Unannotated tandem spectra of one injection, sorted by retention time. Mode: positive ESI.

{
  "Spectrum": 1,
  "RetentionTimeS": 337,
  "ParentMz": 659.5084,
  "mz": [151.005, 169.017, 182.022, 187.027, 331.158, 347.219, 349.168, 355.187, 358.206, 461.218],
  "intensity": [63, 78, 23, 28, 78, 40, 100, 25, 25, 32]
}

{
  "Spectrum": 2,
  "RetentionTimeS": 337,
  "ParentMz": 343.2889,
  "mz": [111.081, 117.068, 143.086, 145.102, 168.166, 173.098, 191.068, 271.133, 327.183, 341.207],
  "intensity": [32, 40, 34, 32, 36, 36, 36, 36, 42, 100]
}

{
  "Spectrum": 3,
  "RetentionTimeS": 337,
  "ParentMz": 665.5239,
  "mz": [187.033, 191.066, 231.100, 333.202, 337.171, 339.184, 355.186, 356.191, 357.204, 358.206],
  "intensity": [46, 44, 13, 36, 14, 16, 100, 26, 72, 17]
}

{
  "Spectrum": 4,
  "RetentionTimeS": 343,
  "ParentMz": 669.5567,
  "mz": [135.078, 206.126, 207.129, 228.111, 333.206, 335.218, 336.222, 339.194, 357.204, 358.205],
  "intensity": [11, 40, 10, 13, 11, 100, 24, 11, 82, 28]
}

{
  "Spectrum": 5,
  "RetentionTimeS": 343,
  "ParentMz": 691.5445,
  "mz": [151.035, 173.016, 228.105, 339.190, 355.167, 357.203, 358.205, 359.218, 379.186, 380.186],
  "intensity": [21, 9, 12, 18, 8, 100, 30, 14, 29, 7]
}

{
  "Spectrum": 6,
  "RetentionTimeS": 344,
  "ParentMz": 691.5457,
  "mz": [151.037, 173.018, 337.171, 355.160, 357.204, 358.208, 359.214, 375.155, 379.182, 380.186],
  "intensity": [27, 8, 7, 11, 100, 15, 9, 8, 27, 11]
}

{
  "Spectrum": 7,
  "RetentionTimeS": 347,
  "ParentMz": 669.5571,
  "mz": [151.037, 247.131, 257.111, 335.221, 336.223, 339.194, 355.186, 357.202, 358.202, 359.217],
  "intensity": [29, 40, 24, 39, 21, 26, 26, 100, 22, 61]
}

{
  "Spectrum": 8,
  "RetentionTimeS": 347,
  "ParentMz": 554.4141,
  "mz": [137.079, 178.120, 191.037, 235.134, 280.154, 333.189, 336.184, 395.216, 536.313, 551.238],
  "intensity": [48, 50, 49, 53, 49, 50, 51, 49, 100, 50]
}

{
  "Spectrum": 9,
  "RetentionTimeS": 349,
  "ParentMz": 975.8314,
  "mz": [211.064, 229.075, 333.172, 334.177, 351.184, 352.187, 369.195, 505.281, 627.387, 645.400],
  "intensity": [54, 34, 100, 33, 91, 22, 38, 27, 37, 25]
}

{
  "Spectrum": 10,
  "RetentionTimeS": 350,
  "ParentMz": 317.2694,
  "mz": [121.099, 169.101, 171.114, 173.134, 209.119, 219.097, 223.165, 299.201, 301.214, 315.194],
  "intensity": [56, 48, 61, 50, 45, 65, 46, 50, 100, 48]
}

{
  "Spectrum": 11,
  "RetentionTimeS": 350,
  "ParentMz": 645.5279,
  "mz": [207.099, 247.130, 317.208, 318.214, 333.201, 335.219, 336.223],
  "intensity": [43, 5, 12, 5, 5, 100, 20]
}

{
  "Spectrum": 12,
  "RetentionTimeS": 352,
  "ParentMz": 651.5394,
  "mz": [207.098, 211.068, 223.061, 229.075, 241.074, 322.173, 335.219, 336.219, 343.224, 351.182],
  "intensity": [53, 23, 28, 28, 20, 20, 100, 64, 95, 22]
}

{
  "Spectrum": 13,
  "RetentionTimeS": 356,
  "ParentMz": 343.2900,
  "mz": [128.064, 141.071, 143.085, 157.105, 159.114, 165.068, 218.131, 323.199, 325.217, 341.210],
  "intensity": [54, 67, 70, 55, 100, 51, 61, 58, 69, 68]
}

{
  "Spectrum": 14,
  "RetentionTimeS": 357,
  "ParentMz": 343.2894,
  "mz": [91.059, 119.103, 155.083, 163.080, 169.100, 171.087, 323.209, 325.212, 326.255, 341.207],
  "intensity": [17, 15, 23, 16, 15, 15, 20, 42, 23, 100]
}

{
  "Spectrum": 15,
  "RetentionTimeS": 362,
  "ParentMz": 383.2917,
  "mz": [175.072, 188.152, 191.098, 215.105, 255.141, 256.145, 285.146, 297.143, 298.153, 365.202],
  "intensity": [17, 12, 14, 21, 12, 19, 20, 100, 25, 17]
}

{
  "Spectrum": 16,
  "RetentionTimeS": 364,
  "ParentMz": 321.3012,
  "mz": [143.082, 179.067, 203.147, 207.101, 223.167, 259.204, 301.216, 305.207, 319.191, 319.226],
  "intensity": [78, 100, 63, 66, 71, 72, 83, 71, 66, 77]
}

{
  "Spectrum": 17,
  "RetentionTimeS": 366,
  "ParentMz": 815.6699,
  "mz": [135.004, 211.059, 331.161, 333.036, 377.149, 481.238, 481.282, 650.237, 708.102, 774.309],
  "intensity": [67, 82, 67, 77, 63, 67, 100, 71, 68, 79]
}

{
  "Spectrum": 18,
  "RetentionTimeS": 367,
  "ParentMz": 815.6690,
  "mz": [119.086, 133.098, 163.115, 187.083, 215.126, 287.099, 303.208, 443.152, 492.196, 499.103],
  "intensity": [97, 92, 95, 88, 90, 82, 83, 100, 93, 80]
}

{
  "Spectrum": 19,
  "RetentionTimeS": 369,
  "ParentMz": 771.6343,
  "mz": [143.068, 235.064, 251.092, 312.168, 361.069, 431.140, 432.236, 523.255, 607.803, 728.116],
  "intensity": [74, 64, 63, 66, 63, 78, 100, 67, 71, 72]
}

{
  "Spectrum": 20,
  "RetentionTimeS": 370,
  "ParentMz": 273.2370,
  "mz": [195.945, 197.134, 212.155, 225.124, 226.129, 228.191, 240.149, 254.177, 255.174, 256.178],
  "intensity": [29, 24, 52, 42, 34, 33, 29, 20, 100, 36]
}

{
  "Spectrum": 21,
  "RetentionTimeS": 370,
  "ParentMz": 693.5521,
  "mz": [231.099, 232.103, 241.082, 341.206, 357.198, 358.175, 359.218, 360.222, 381.200, 383.216],
  "intensity": [64, 13, 7, 29, 10, 7, 100, 15, 10, 14]
}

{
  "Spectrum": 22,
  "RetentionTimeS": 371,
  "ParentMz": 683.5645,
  "mz": [139.111, 179.931, 231.096, 231.150, 339.162, 351.180, 369.200, 369.884, 371.152, 541.002],
  "intensity": [43, 48, 52, 41, 36, 56, 38, 41, 100, 36]
}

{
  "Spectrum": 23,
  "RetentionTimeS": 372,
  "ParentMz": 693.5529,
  "mz": [231.097, 232.103, 341.206, 342.213, 357.198, 359.218, 360.223, 361.231, 375.189, 381.202],
  "intensity": [61, 16, 23, 15, 11, 100, 34, 11, 11, 31]
}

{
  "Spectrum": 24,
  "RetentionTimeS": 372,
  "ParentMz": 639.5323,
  "mz": [179.071, 183.084, 213.166, 275.954, 301.138, 319.224, 341.199, 375.192, 378.244, 619.432],
  "intensity": [49, 48, 46, 54, 100, 52, 65, 45, 45, 68]
}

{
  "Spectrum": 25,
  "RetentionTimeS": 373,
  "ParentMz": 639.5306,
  "mz": [155.046, 257.126, 289.079, 300.108, 301.144, 301.210, 315.185, 359.224, 361.232, 390.182],
  "intensity": [72, 63, 65, 63, 100, 68, 85, 82, 83, 73]
}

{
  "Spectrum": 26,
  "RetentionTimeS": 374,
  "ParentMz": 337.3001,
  "mz": [149.092, 177.124, 205.082, 207.098, 222.160, 235.132, 247.128, 258.278, 301.217, 320.233],
  "intensity": [60, 79, 89, 100, 77, 51, 64, 67, 79, 60]
}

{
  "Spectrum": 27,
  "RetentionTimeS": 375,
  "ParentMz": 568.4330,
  "mz": [211.120, 228.080, 240.096, 294.167, 337.226, 353.196, 357.197, 466.254, 467.256, 491.164],
  "intensity": [34, 35, 34, 44, 37, 48, 49, 48, 39, 100]
}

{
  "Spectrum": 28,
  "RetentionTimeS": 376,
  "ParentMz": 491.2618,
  "mz": [135.893, 195.079, 239.091, 249.081, 259.153, 335.185, 357.171, 358.172, 443.179, 489.289],
  "intensity": [68, 66, 90, 75, 80, 100, 68, 67, 75, 81]
}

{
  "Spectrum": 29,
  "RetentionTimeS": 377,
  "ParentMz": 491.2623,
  "mz": [131.081, 183.135, 200.036, 239.091, 332.107, 353.199, 357.175, 375.179, 389.221, 477.387],
  "intensity": [31, 32, 36, 49, 29, 63, 100, 40, 29, 35]
}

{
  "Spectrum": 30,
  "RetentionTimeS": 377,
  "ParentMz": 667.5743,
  "mz": [239.095, 257.106, 335.188, 336.191, 353.199, 354.206, 357.180, 359.216, 371.208, 439.235],
  "intensity": [100, 74, 93, 23, 83, 24, 19, 28, 46, 30]
}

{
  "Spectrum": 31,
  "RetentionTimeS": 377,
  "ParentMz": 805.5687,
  "mz": [337.233, 491.167, 492.172, 493.172, 509.179, 510.185],
  "intensity": [14, 100, 32, 4, 28, 12]
}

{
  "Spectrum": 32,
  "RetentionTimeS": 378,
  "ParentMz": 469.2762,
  "mz": [149.023, 150.026, 199.079, 217.084, 235.095, 257.107, 297.036, 383.113, 384.116, 451.170],
  "intensity": [100, 22, 21, 44, 84, 23, 47, 83, 34, 19]
}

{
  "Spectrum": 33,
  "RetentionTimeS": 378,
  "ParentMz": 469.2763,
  "mz": [149.021, 150.025, 199.076, 217.082, 235.096, 236.098, 297.042, 298.057, 383.110, 384.120],
  "intensity": [71, 18, 15, 18, 29, 13, 23, 14, 100, 16]
}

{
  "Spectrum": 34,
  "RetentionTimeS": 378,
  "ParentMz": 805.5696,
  "mz": [149.094, 235.126, 333.209, 337.236, 403.166, 491.168, 492.172, 493.178, 509.179, 510.183],
  "intensity": [5, 8, 5, 13, 7, 100, 30, 11, 22, 10]
}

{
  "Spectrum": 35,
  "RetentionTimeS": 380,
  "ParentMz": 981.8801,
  "mz": [239.094, 257.106, 335.189, 336.192, 353.198, 359.216, 439.235, 535.330, 667.445, 668.446],
  "intensity": [85, 60, 91, 21, 73, 21, 22, 43, 100, 38]
}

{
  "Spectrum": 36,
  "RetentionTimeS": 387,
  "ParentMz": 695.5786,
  "mz": [151.036, 173.020, 341.205, 359.218, 360.219, 361.233, 362.233, 381.202, 385.235, 386.252],
  "intensity": [12, 12, 13, 100, 11, 22, 9, 19, 13, 8]
}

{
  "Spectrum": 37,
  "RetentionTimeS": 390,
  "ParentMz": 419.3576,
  "mz": [142.127, 171.066, 207.100, 219.098, 237.084, 293.134, 307.233, 337.230, 345.169, 417.260],
  "intensity": [73, 62, 87, 67, 69, 76, 63, 100, 95, 65]
}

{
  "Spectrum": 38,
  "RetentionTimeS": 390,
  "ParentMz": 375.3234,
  "mz": [93.075, 189.093, 230.132, 231.138, 241.084, 271.060, 289.150, 295.162, 353.194, 373.258],
  "intensity": [48, 43, 71, 44, 43, 48, 100, 57, 43, 50]
}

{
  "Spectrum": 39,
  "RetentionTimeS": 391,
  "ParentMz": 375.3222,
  "mz": [151.112, 167.040, 189.089, 199.131, 230.127, 259.721, 289.204, 297.239, 307.226, 355.168],
  "intensity": [43, 44, 40, 43, 100, 42, 42, 62, 43, 43]
}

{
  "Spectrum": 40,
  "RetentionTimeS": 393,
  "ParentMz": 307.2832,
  "mz": [105.069, 121.098, 177.163, 191.042, 197.013, 211.068, 287.220, 291.724, 305.148, 305.157],
  "intensity": [69, 75, 64, 64, 64, 70, 100, 72, 73, 73]
}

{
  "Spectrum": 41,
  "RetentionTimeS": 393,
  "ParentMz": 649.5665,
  "mz": [207.098, 208.102, 277.755, 333.238, 335.195, 336.233, 337.235, 338.240, 339.235, 353.194],
  "intensity": [99, 12, 5, 6, 6, 5, 100, 25, 10, 7]
}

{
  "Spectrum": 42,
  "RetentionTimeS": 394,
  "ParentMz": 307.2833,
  "mz": [63.022, 124.122, 140.039, 149.022, 214.913, 227.095, 235.166, 240.143, 305.154, 305.247],
  "intensity": [32, 32, 31, 32, 31, 31, 36, 37, 100, 34]
}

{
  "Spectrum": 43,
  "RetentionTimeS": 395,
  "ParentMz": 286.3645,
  "mz": [47.940, 96.135, 109.104, 181.062, 186.139, 208.135, 251.202, 268.080, 284.294, 284.326],
  "intensity": [54, 52, 53, 63, 50, 51, 55, 74, 88, 100]
}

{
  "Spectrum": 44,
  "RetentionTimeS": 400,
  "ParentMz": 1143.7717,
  "mz": [272.050, 591.257, 592.261, 593.255],
  "intensity": [5, 100, 34, 15]
}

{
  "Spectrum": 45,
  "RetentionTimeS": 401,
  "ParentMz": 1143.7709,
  "mz": [272.067, 306.940, 439.180, 519.203, 573.240, 591.256, 592.257, 593.258, 594.257, 982.047],
  "intensity": [7, 6, 10, 7, 7, 100, 38, 10, 10, 8]
}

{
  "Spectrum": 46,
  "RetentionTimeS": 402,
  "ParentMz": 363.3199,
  "mz": [193.080, 223.067, 226.952, 245.164, 258.080, 286.308, 302.092, 323.195, 324.193, 361.244],
  "intensity": [56, 31, 32, 30, 31, 75, 39, 31, 36, 100]
}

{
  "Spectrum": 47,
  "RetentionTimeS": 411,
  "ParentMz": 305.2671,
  "mz": [125.097, 164.153, 194.995, 202.027, 230.079, 237.188, 248.033, 253.209, 267.269, 303.229],
  "intensity": [97, 76, 71, 86, 75, 79, 81, 71, 81, 100]
}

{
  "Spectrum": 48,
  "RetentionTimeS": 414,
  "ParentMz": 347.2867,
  "mz": [133.058, 177.089, 218.127, 219.132, 235.131, 259.128, 301.178, 327.232, 345.195, 345.241],
  "intensity": [6, 9, 100, 29, 8, 22, 13, 6, 7, 16]
}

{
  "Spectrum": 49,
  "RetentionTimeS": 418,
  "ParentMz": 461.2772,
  "mz": [147.119, 191.061, 215.164, 244.100, 346.261, 356.118, 357.120, 358.122, 443.327, 459.299],
  "intensity": [7, 7, 7, 7, 7, 100, 20, 12, 9, 7]
}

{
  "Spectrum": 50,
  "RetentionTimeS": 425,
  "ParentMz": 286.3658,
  "mz": [153.129, 155.108, 162.894, 163.146, 217.078, 227.182, 237.218, 257.187, 284.298, 284.332],
  "intensity": [53, 49, 51, 51, 45, 55, 52, 49, 100, 95]
}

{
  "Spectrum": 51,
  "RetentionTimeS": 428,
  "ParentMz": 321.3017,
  "mz": [111.081, 118.054, 141.134, 147.119, 149.093, 193.082, 200.092, 221.113, 319.052, 319.224],
  "intensity": [18, 19, 17, 19, 27, 100, 18, 21, 35, 77]
}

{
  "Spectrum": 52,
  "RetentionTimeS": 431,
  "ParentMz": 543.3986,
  "mz": [115.016, 233.069, 267.083, 268.087, 365.239, 391.227, 392.228, 393.187, 393.224, 525.284],
  "intensity": [24, 26, 67, 29, 45, 42, 44, 41, 30, 100]
}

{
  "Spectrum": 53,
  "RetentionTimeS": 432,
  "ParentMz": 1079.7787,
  "mz": [559.267, 560.271, 561.272, 562.268],
  "intensity": [100, 35, 14, 5]
}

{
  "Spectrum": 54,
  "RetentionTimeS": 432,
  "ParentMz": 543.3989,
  "mz": [254.075, 256.135, 267.082, 271.201, 391.226, 392.185, 393.191, 393.230, 525.282, 526.284],
  "intensity": [18, 14, 49, 14, 100, 18, 30, 14, 91, 31]
}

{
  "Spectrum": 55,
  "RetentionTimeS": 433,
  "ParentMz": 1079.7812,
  "mz": [559.268, 560.271, 561.269, 562.275],
  "intensity": [100, 33, 18, 4]
}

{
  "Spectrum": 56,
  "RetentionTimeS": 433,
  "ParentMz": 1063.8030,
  "mz": [189.092, 389.201, 393.185, 525.280, 526.289, 543.293, 544.298, 546.298, 690.039, 723.387],
  "intensity": [5, 5, 10, 25, 7, 100, 29, 5, 6, 6]
}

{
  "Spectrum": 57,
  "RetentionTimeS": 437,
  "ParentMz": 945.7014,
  "mz": [120.082, 226.954, 365.195, 401.136, 425.213, 426.217, 525.282, 543.291, 544.298, 549.187],
  "intensity": [8, 8, 8, 7, 100, 10, 17, 46, 17, 8]
}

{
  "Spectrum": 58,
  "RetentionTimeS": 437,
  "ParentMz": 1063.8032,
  "mz": [203.067, 249.122, 391.230, 393.186, 525.090, 525.279, 526.280, 543.290, 544.292, 545.299],
  "intensity": [8, 8, 10, 11, 8, 15, 15, 100, 47, 14]
}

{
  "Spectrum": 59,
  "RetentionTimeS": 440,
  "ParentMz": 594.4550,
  "mz": [143.089, 168.062, 175.116, 222.055, 225.033, 282.129, 394.179, 591.686, 592.347, 592.382],
  "intensity": [65, 81, 74, 65, 68, 65, 78, 67, 81, 100]
}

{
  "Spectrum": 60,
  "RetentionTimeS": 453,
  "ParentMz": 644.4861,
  "mz": [165.074, 183.040, 192.104, 280.154, 283.179, 432.215, 465.179, 572.768, 602.296, 620.715],
  "intensity": [55, 44, 49, 100, 46, 52, 48, 54, 45, 49]
}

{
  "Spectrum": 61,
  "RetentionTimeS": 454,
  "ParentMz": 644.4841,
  "mz": [170.115, 280.149, 282.130, 428.227, 448.223, 461.280, 513.120, 557.303, 641.312, 642.293],
  "intensity": [86, 97, 95, 81, 77, 82, 81, 97, 86, 100]
}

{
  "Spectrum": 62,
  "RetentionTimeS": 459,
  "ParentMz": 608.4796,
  "mz": [124.045, 285.176, 294.167, 370.187, 371.297, 371.797, 379.223, 391.297, 498.287, 606.425],
  "intensity": [55, 73, 100, 52, 70, 56, 47, 48, 82, 51]
}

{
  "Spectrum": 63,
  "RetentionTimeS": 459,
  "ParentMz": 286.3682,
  "mz": [229.212, 233.088, 241.957, 257.194, 266.201, 267.164, 268.308, 269.169, 269.223, 284.342],
  "intensity": [38, 27, 26, 26, 26, 100, 27, 28, 27, 26]
}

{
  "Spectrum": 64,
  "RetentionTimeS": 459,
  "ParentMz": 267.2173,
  "mz": [94.044, 103.074, 123.116, 135.019, 135.116, 151.144, 163.147, 211.205, 229.216, 247.225],
  "intensity": [6, 11, 6, 5, 7, 5, 6, 30, 100, 13]
}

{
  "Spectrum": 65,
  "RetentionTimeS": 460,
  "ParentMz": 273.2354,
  "mz": [118.094, 139.140, 159.100, 174.076, 184.018, 205.988, 212.205, 229.214, 230.220, 231.221],
  "intensity": [25, 18, 23, 19, 24, 23, 28, 32, 100, 29]
}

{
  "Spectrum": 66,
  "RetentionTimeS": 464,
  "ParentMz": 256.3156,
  "mz": [102.089, 109.100, 129.068, 133.106, 149.140, 155.064, 186.132, 186.999, 212.995, 254.230],
  "intensity": [67, 76, 65, 100, 67, 75, 100, 73, 86, 71]
}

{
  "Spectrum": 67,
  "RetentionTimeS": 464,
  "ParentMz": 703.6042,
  "mz": [184.080, 227.122, 232.127, 253.048, 265.973, 349.211, 449.259, 467.304, 480.309, 575.302],
  "intensity": [55, 62, 91, 60, 70, 97, 70, 62, 100, 61]
}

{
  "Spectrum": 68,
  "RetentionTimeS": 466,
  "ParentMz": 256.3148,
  "mz": [73.998, 97.096, 114.091, 123.047, 177.026, 180.945, 193.120, 221.131, 222.067, 232.055],
  "intensity": [60, 57, 60, 98, 68, 100, 57, 71, 71, 60]
}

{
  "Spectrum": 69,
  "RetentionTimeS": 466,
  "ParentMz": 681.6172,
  "mz": [182.119, 210.147, 211.152, 246.178, 357.199, 384.214, 393.156, 472.339, 473.339, 500.363],
  "intensity": [12, 100, 16, 9, 10, 9, 9, 38, 10, 15]
}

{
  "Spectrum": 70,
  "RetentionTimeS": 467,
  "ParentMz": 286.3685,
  "mz": [113.132, 130.034, 131.109, 148.055, 211.066, 220.935, 258.152, 268.297, 269.271, 284.294],
  "intensity": [35, 36, 45, 45, 35, 70, 36, 56, 35, 100]
}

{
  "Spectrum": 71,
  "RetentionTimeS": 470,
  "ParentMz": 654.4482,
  "mz": [182.082, 226.954, 264.130, 296.144, 325.246, 462.245, 464.281, 507.246, 525.286, 544.260],
  "intensity": [47, 66, 48, 100, 50, 67, 46, 53, 45, 45]
}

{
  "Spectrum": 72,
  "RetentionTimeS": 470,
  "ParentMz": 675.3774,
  "mz": [157.066, 163.108, 176.111, 204.085, 367.238, 371.160, 505.463, 509.184, 672.332, 672.399],
  "intensity": [94, 92, 80, 94, 90, 84, 98, 100, 82, 86]
}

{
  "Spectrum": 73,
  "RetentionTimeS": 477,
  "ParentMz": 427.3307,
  "mz": [91.053, 178.226, 218.118, 226.952, 241.191, 288.921, 306.008, 351.250, 358.244, 425.373],
  "intensity": [58, 64, 70, 60, 57, 92, 51, 100, 53, 69]
}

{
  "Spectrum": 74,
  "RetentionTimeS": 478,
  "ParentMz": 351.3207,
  "mz": [149.093, 179.105, 184.078, 209.147, 223.132, 249.146, 250.150, 291.198, 333.240, 349.182],
  "intensity": [17, 6, 7, 6, 5, 100, 16, 6, 9, 19]
}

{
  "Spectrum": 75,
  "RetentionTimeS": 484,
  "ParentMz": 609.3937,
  "mz": [499.211, 503.241, 505.215, 515.240, 521.254, 549.254, 550.261, 551.254, 559.241, 591.264],
  "intensity": [48, 51, 56, 62, 58, 60, 81, 100, 71, 76]
}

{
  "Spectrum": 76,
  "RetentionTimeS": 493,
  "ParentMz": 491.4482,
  "mz": [138.138, 157.103, 158.962, 162.139, 194.106, 215.180, 288.928, 466.145, 475.502, 489.798],
  "intensity": [52, 57, 53, 59, 55, 58, 100, 57, 69, 50]
}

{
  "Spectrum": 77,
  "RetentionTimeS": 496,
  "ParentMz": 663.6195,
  "mz": [319.192, 320.195, 322.212, 337.204, 351.116, 351.224, 352.222, 369.233, 370.228, 660.462],
  "intensity": [55, 38, 31, 32, 26, 100, 38, 83, 26, 30]
}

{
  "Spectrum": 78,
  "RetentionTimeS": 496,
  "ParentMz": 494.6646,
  "mz": [259.225, 343.244, 354.244, 357.235, 365.269, 405.238, 424.912, 491.536, 492.348, 492.993],
  "intensity": [24, 24, 23, 100, 29, 23, 23, 23, 31, 33]
}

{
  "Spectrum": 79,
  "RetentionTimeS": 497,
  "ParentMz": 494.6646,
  "mz": [137.057, 153.020, 281.180, 288.921, 357.238, 358.238, 417.182, 429.148, 451.153, 492.361],
  "intensity": [33, 30, 29, 38, 100, 31, 29, 33, 38, 36]
}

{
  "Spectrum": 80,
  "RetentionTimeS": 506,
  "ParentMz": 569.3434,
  "mz": [138.121, 177.090, 245.116, 255.137, 300.047, 337.256, 430.906, 441.332, 538.274, 541.771],
  "intensity": [51, 60, 53, 86, 62, 52, 100, 55, 53, 53]
}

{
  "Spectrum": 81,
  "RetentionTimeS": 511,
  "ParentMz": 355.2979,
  "mz": [109.099, 218.921, 273.705, 273.748, 277.180, 288.919, 289.147, 339.284, 346.714, 353.292],
  "intensity": [65, 61, 66, 61, 61, 100, 66, 66, 70, 66]
}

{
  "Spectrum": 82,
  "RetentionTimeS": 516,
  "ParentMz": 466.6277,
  "mz": [183.043, 230.087, 309.041, 327.937, 353.922, 389.658, 428.987, 429.185, 459.194, 464.356],
  "intensity": [72, 86, 79, 90, 100, 93, 81, 76, 76, 74]
}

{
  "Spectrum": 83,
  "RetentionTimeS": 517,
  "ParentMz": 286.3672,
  "mz": [64.943, 148.109, 183.835, 187.193, 198.030, 220.934, 223.134, 284.222, 284.292, 284.332],
  "intensity": [20, 25, 25, 20, 20, 20, 20, 21, 100, 20]
}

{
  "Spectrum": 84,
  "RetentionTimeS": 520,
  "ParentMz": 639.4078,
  "mz": [466.233, 479.241, 538.243, 547.228, 549.236, 552.271, 553.276, 580.270, 636.337, 637.300],
  "intensity": [33, 48, 77, 34, 41, 100, 74, 46, 39, 30]
}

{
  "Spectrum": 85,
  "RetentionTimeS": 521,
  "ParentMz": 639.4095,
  "mz": [479.243, 480.259, 493.263, 494.254, 500.101, 504.244, 523.229, 537.253, 551.262, 552.269],
  "intensity": [77, 46, 100, 40, 37, 46, 46, 90, 89, 55]
}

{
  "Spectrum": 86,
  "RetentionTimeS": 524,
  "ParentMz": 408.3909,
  "mz": [178.113, 206.152, 220.169, 221.175, 222.177, 236.162, 250.178, 251.177, 266.172, 405.337],
  "intensity": [17, 18, 21, 74, 21, 38, 100, 23, 18, 12]
}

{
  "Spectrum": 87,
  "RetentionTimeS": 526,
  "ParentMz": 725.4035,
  "mz": [158.960, 184.072, 308.905, 317.203, 353.079, 393.063, 397.193, 404.184, 682.656, 723.412],
  "intensity": [64, 100, 70, 76, 70, 86, 70, 90, 67, 76]
}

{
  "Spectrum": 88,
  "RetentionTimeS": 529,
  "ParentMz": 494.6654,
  "mz": [98.060, 115.139, 166.047, 193.195, 242.282, 270.317, 292.950, 365.211, 391.045, 490.868],
  "intensity": [100, 71, 69, 74, 87, 71, 79, 74, 71, 85]
}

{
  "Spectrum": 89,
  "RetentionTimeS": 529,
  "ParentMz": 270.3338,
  "mz": [75.003, 186.972, 189.071, 225.220, 243.840],
  "intensity": [84, 92, 74, 84, 100]
}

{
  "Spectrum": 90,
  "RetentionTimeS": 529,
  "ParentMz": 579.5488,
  "mz": [257.248, 301.211, 302.211, 504.265, 576.402, 576.885, 577.311, 577.386, 577.433, 577.818],
  "intensity": [7, 100, 29, 6, 6, 6, 7, 12, 9, 7]
}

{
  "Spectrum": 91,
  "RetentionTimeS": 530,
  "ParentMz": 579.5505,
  "mz": [301.210, 302.215, 577.346],
  "intensity": [100, 15, 5]
}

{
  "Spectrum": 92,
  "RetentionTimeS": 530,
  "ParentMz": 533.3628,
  "mz": [279.228, 280.227, 448.207, 449.238, 487.241, 489.252, 500.224, 515.242, 516.240, 530.522],
  "intensity": [50, 27, 18, 20, 18, 26, 33, 100, 53, 29]
}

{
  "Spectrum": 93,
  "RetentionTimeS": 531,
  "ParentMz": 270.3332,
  "mz": [73.933, 129.071, 144.137, 194.034, 200.200, 212.981, 223.104, 254.713, 268.146, 270.337],
  "intensity": [83, 75, 83, 85, 70, 100, 66, 77, 92, 91]
}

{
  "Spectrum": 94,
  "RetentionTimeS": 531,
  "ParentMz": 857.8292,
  "mz": [226.098, 276.805, 278.283, 300.728, 301.209, 302.211, 379.165, 535.336, 569.347, 851.622],
  "intensity": [10, 9, 10, 9, 100, 35, 9, 9, 9, 10]
}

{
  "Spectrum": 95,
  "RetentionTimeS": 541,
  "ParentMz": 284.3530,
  "mz": [73.083, 135.115, 144.139, 163.145, 177.161, 223.202, 229.763, 239.120, 247.245, 265.252],
  "intensity": [29, 51, 31, 32, 73, 28, 36, 29, 46, 100]
}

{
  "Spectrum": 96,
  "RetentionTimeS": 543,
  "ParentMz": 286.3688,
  "mz": [209.083, 216.870, 217.096, 220.935, 257.142, 268.300, 270.190, 283.081, 284.295, 284.334],
  "intensity": [10, 8, 8, 13, 8, 11, 8, 8, 100, 24]
}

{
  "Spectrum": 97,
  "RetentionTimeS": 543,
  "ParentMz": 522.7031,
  "mz": [185.232, 249.135, 275.198, 286.069, 365.176, 413.191, 480.308, 506.170, 519.384, 520.571],
  "intensity": [67, 68, 62, 59, 64, 62, 74, 64, 68, 100]
}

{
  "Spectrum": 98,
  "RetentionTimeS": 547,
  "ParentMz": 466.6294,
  "mz": [106.134, 185.132, 267.140, 273.224, 400.371, 404.699, 443.172, 458.361, 463.792, 464.299],
  "intensity": [70, 71, 73, 87, 94, 86, 97, 83, 76, 100]
}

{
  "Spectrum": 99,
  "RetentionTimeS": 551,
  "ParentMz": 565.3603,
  "mz": [226.952, 430.919, 469.988, 475.262, 477.258, 493.269, 503.246, 504.256, 522.255, 547.239],
  "intensity": [100, 78, 55, 58, 55, 75, 80, 81, 59, 54]
}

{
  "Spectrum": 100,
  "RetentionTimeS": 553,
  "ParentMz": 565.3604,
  "mz": [226.950, 294.939, 420.234, 452.223, 493.211, 503.244, 504.249, 521.251, 522.253, 523.263],
  "intensity": [69, 71, 51, 57, 54, 100, 78, 60, 77, 60]
}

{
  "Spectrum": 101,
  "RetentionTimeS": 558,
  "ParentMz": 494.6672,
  "mz": [140.073, 158.967, 226.947, 242.284, 288.237, 288.920, 362.933, 369.282, 435.327, 458.829],
  "intensity": [42, 100, 52, 40, 52, 52, 74, 39, 56, 39]
}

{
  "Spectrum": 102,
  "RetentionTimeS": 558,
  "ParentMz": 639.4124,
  "mz": [158.964, 465.228, 466.240, 503.244, 535.273, 552.268, 561.254, 579.276, 637.301, 639.404],
  "intensity": [99, 71, 51, 56, 93, 72, 47, 57, 100, 80]
}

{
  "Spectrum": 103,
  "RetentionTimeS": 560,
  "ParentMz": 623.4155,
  "mz": [476.218, 504.252, 518.219, 535.264, 545.252, 546.255, 564.272, 573.243, 574.251, 605.273],
  "intensity": [13, 14, 14, 18, 100, 21, 27, 28, 14, 26]
}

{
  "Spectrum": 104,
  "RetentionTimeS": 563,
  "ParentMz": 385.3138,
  "mz": [161.130, 165.161, 175.150, 220.179, 303.256, 310.770, 315.228, 365.323, 383.286, 383.365],
  "intensity": [44, 31, 51, 29, 34, 34, 100, 31, 43, 82]
}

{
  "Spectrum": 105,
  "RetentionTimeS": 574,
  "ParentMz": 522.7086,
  "mz": [159.123, 208.148, 253.917, 255.286, 270.316, 367.751, 421.320, 519.360, 520.570, 521.092],
  "intensity": [41, 41, 43, 42, 40, 40, 44, 42, 100, 41]
}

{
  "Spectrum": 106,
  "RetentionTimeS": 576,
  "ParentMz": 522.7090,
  "mz": [111.118, 119.042, 184.888, 201.161, 243.228, 271.314, 301.153, 387.283, 500.342, 520.578],
  "intensity": [58, 69, 76, 63, 57, 74, 54, 57, 68, 100]
}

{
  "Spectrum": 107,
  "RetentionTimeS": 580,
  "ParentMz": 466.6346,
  "mz": [182.959, 214.257, 413.384, 433.249, 445.391, 447.344, 459.912, 462.960, 463.359, 465.001],
  "intensity": [98, 81, 81, 81, 91, 100, 88, 88, 97, 86]
}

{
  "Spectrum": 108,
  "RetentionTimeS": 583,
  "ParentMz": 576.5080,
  "mz": [226.947, 306.889, 519.735, 531.685, 567.410, 567.552, 573.910, 574.413, 574.911, 576.510],
  "intensity": [82, 54, 36, 43, 35, 38, 100, 61, 37, 35]
}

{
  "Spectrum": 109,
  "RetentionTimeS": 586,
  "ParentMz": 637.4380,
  "mz": [158.963, 226.950, 362.925, 430.919, 559.267, 560.272, 587.269, 588.274, 619.297, 620.298],
  "intensity": [52, 56, 46, 65, 100, 58, 37, 39, 61, 56]
}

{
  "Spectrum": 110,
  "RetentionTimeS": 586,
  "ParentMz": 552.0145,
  "mz": [122.061, 225.130, 276.156, 336.765, 439.313, 503.040, 509.064, 544.374, 549.852, 550.342],
  "intensity": [75, 62, 56, 64, 55, 62, 59, 62, 68, 100]
}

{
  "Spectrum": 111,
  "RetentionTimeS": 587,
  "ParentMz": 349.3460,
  "mz": [140.112, 144.135, 226.949, 229.118, 287.983, 295.676, 297.864, 314.024, 347.172, 347.285],
  "intensity": [74, 51, 50, 53, 50, 80, 73, 50, 100, 59]
}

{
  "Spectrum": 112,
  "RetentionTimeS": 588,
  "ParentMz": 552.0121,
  "mz": [135.003, 156.991, 193.079, 264.272, 272.060, 430.898, 515.360, 517.309, 543.373, 544.405],
  "intensity": [68, 61, 64, 91, 57, 62, 78, 64, 100, 64]
}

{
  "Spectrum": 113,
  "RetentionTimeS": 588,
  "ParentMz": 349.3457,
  "mz": [138.866, 147.077, 200.882, 211.092, 235.170, 281.906, 301.215, 331.269, 347.213, 347.247],
  "intensity": [77, 75, 87, 89, 83, 73, 85, 87, 100, 77]
}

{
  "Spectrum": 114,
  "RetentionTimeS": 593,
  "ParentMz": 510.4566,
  "mz": [129.069, 226.954, 244.143, 266.333, 284.296, 376.911, 397.227, 455.414, 508.493, 508.578],
  "intensity": [9, 9, 8, 10, 8, 9, 21, 10, 8, 100]
}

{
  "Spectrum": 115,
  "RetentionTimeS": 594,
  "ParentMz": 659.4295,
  "mz": [57.028, 129.970, 227.956, 509.200, 527.212, 542.236, 545.264, 627.264, 628.265, 629.264],
  "intensity": [48, 48, 54, 57, 64, 100, 71, 62, 87, 68]
}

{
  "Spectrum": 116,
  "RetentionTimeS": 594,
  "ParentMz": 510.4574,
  "mz": [158.964, 253.184, 256.258, 297.190, 433.259, 463.315, 471.349, 506.587, 508.326, 508.580],
  "intensity": [9, 8, 8, 9, 8, 11, 9, 8, 9, 100]
}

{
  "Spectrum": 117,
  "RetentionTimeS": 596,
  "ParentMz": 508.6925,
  "mz": [158.967, 186.928, 256.267, 324.228, 356.945, 380.287, 439.161, 447.322, 478.228, 506.291],
  "intensity": [49, 61, 100, 56, 48, 49, 53, 49, 58, 51]
}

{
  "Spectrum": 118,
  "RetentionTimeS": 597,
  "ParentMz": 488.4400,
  "mz": [193.119, 226.946, 329.687, 340.697, 386.162, 442.185, 477.351, 477.846, 485.340, 486.358],
  "intensity": [69, 86, 73, 74, 70, 68, 88, 99, 100, 74]
}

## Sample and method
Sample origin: Cyanobacteria
MS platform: maXis
Preparation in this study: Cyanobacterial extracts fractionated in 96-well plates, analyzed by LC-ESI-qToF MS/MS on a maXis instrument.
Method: LC-ESI-qToF MS/MS, maXis
Data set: Cyanobacteria
Accession: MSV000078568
